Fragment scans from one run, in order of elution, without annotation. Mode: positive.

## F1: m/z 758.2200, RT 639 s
strong (>30%): 73.0471 91.0574 167.0556 239.0948 299.0612 359.0287
medium (5-30%): 149.0447 221.0842 225.0426 281.0497 300.0624 344.9750 355.0692 415.0371

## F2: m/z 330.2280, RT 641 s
strong (>30%): 171.0141 239.1131
medium (5-30%): 137.0083 153.0036 155.0192 172.0139 221.1025 223.1181 240.1150 268.2633 307.2114

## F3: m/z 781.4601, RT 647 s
strong (>30%): 73.0470 91.0574 105.0731 147.1199
medium (5-30%): 59.0316 61.0109 75.0263 77.0417 79.0212 83.0858 93.0367 129.1091 133.1044 217.1985

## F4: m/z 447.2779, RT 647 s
strong (>30%): 229.0016
medium (5-30%): 197.0118 213.0066 214.9857 230.0017 247.0118 281.1052 297.1001
weak (<5%): 55.0548 83.0857 210.9905 282.1057 431.2469 447.2780

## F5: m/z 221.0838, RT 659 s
strong (>30%): 73.0471 91.0573
medium (5-30%): 115.9425 138.9594 153.0981 156.9694 174.9817 187.8833 221.0836
weak (<5%): 84.9401 87.9380

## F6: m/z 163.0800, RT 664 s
strong (>30%): 105.0336 113.9638
medium (5-30%): 71.9295 72.9374 90.9477 131.9745
weak (<5%): 82.0287 106.0376 107.0859 135.0919

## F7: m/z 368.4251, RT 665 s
strong (>30%): 167.0555 368.4252
medium (5-30%): 149.0449 299.0610
weak (<5%): 60.0812 73.0470 81.0702 85.1013 91.0569 95.0855 97.1012 109.1020 121.1018 152.1073

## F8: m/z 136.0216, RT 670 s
strong (>30%): 136.0217
weak (<5%): 70.9423 81.0705 91.0544 93.0698 107.0858 108.0804 120.9531

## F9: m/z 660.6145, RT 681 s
strong (>30%): 269.2464 283.2626 297.2779
medium (5-30%): 81.0701 140.9602 145.8892 185.9152 190.8214 274.1378 311.2960 374.4576 410.8947
weak (<5%): 72.0658

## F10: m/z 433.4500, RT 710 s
strong (>30%): 433.4520
medium (5-30%): 229.0018
weak (<5%): 55.9279 60.0045 70.9037 71.9186 90.9601 111.8550 131.8430 134.9824 198.9911 232.9970 250.2105

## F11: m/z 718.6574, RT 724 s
strong (>30%): 283.2627 311.2940
medium (5-30%): 71.0859 84.0498 213.7719 226.1901 255.2304 300.0095 312.2975 315.2728
weak (<5%): 66.0947 200.9010

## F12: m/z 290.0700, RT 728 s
strong (>30%): 267.0587
medium (5-30%): 55.9376 76.0438 96.9488 97.9637 121.9660 166.9706 265.0437

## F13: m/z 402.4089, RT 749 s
strong (>30%): 402.4103
medium (5-30%): 283.2624
weak (<5%): 109.9305 226.1228

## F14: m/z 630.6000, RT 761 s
strong (>30%): 311.2939
medium (5-30%): 148.1682 255.2331 283.2625 297.2782 312.2974 494.2323
weak (<5%): 63.8914 68.9926 89.0598 384.8578 567.9269

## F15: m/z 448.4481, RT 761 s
strong (>30%): 448.4537
weak (<5%): 55.0523 56.9273 60.0548 164.0258 221.1206 235.9324 286.8252

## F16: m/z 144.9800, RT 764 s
strong (>30%): 121.9661
medium (5-30%): 62.9294 103.9555
weak (<5%): 131.9617 144.9821

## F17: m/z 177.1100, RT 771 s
strong (>30%): 135.0918 136.0873
medium (5-30%): 88.0216

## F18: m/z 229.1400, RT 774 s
strong (>30%): 211.1265 229.1412

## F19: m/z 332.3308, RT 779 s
strong (>30%): 332.3304
medium (5-30%): 91.0545 195.9702
weak (<5%): 65.0680 215.0511 215.2717 261.1299 313.6605

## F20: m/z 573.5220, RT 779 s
strong (>30%): 573.5218
medium (5-30%): 60.0764 81.9415 87.9771 130.0156 183.9944 538.4895

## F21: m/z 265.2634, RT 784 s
strong (>30%): 265.2640
medium (5-30%): 55.9310 71.9461 122.0847 158.0328

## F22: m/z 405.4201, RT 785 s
strong (>30%): 405.4228
medium (5-30%): 87.9771
weak (<5%): 58.9031 209.0798 266.3157 327.2546

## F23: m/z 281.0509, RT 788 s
strong (>30%): 173.9885 266.9987 281.0501
medium (5-30%): 73.0471 83.0860 171.9183 259.8692 269.7108

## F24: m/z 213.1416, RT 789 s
strong (>30%): 145.0428 213.1420
medium (5-30%): 129.0479 131.0275 195.1317 197.1104
weak (<5%): 176.0336 179.0999 190.0038

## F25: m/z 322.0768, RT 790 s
strong (>30%): 299.0614
medium (5-30%): 281.0511 283.0298 300.0622
weak (<5%): 87.9778 107.0885 146.8120

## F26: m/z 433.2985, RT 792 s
strong (>30%): 214.9859 229.0017 433.2977
medium (5-30%): 197.0109 198.9917 213.0069 230.0030 230.9816 232.9973 247.0116 267.0889 281.1055 283.0859 393.3013

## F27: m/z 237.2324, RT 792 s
strong (>30%): 237.2326
medium (5-30%): 87.9771
weak (<5%): 69.0453 215.0106 226.1809

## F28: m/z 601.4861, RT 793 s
strong (>30%): 214.9858 229.0016
medium (5-30%): 197.0118 198.9909 213.0067 230.0018 230.9814 232.9966 247.0121 248.9912 267.0896 281.1054 283.0838 601.4862

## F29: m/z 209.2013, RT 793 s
strong (>30%): 209.2014
medium (5-30%): 69.0452 117.9594
weak (<5%): 71.9349 123.8722 125.1225 135.9702

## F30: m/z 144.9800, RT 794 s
strong (>30%): 103.9556 121.9662
medium (5-30%): 62.9295
weak (<5%): 131.9618 144.9822

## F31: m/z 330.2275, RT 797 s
strong (>30%): 171.0142 239.1131
medium (5-30%): 153.0033 155.0188 172.0141 221.1020 223.1178 307.2117
weak (<5%): 137.0087 224.9433

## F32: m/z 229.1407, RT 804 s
strong (>30%): 211.1265 229.1416
medium (5-30%): 199.2119
weak (<5%): 212.1267

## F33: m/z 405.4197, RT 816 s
strong (>30%): 405.4246
medium (5-30%): 87.9772
weak (<5%): 62.8884 70.0553 154.9747 261.9306 395.9716

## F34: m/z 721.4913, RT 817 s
strong (>30%): 73.0472 91.0575 147.1200
medium (5-30%): 59.0317 61.0109 75.0265 77.0419 83.0858 93.0364 105.0731 129.1094 133.1047 161.1362 217.1986

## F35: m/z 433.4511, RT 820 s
strong (>30%): 433.4534
medium (5-30%): 229.0017
weak (<5%): 61.9132 69.0452 197.0117 210.9908 213.0067 214.9859 230.9813 232.9979 247.0136 267.0918 297.1053 393.2999

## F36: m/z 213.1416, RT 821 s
strong (>30%): 145.0428 213.1418
medium (5-30%): 129.0477 179.1002 195.1310 197.1106
weak (<5%): 69.0451 95.0158 97.1010 131.0271 147.0225 178.8446 190.0037

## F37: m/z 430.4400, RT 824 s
strong (>30%): 430.4413
medium (5-30%): 311.2933
weak (<5%): 67.9775 129.8651 335.0812 350.1616 371.0073 418.6972

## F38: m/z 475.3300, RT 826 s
strong (>30%): 475.3259
weak (<5%): 50.9292 69.0452 87.9769 101.0972 176.1165 261.1793 296.7963

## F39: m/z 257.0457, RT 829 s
strong (>30%): 162.9929 193.0027 207.0017 233.0716 257.0446
medium (5-30%): 148.9775 150.9753 179.0065 193.0216 206.0182 207.0188 207.0347 213.0198 235.0690

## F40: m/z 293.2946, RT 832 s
strong (>30%): 293.2950
medium (5-30%): 115.9642 229.9567
weak (<5%): 69.0451 133.9749 204.8955 208.8840 230.8736 247.9671 252.9735 270.8683

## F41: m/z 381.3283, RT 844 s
strong (>30%): 145.0429 381.3306
medium (5-30%): 129.0478
weak (<5%): 76.9551 222.9015 240.9129 363.3174

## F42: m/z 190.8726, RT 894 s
strong (>30%): 168.0083
medium (5-30%): 149.9978 166.9822 172.9528 178.0047 185.9277 186.9327
weak (<5%): 62.9294

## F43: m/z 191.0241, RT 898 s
strong (>30%): 168.0081
medium (5-30%): 80.8954 147.9603 149.9979 166.9816 168.9196 172.9528 178.0046 185.9279 186.9305

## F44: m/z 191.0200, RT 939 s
strong (>30%): 168.0083
medium (5-30%): 86.0603 105.9630 115.8570 149.9975 151.0289 154.9422 166.9809 167.0243 168.9220 185.9281 186.9304

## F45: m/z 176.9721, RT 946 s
strong (>30%): 55.9349 128.9507 135.9453 146.9613 172.9525
medium (5-30%): 72.9373 88.9684 107.9504 125.9611 136.9311 148.9769 153.9560 154.9422 176.9731

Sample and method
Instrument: Q Exactive
Run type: blank
Title: ABX 3D Mouse Plates 22-28
Repository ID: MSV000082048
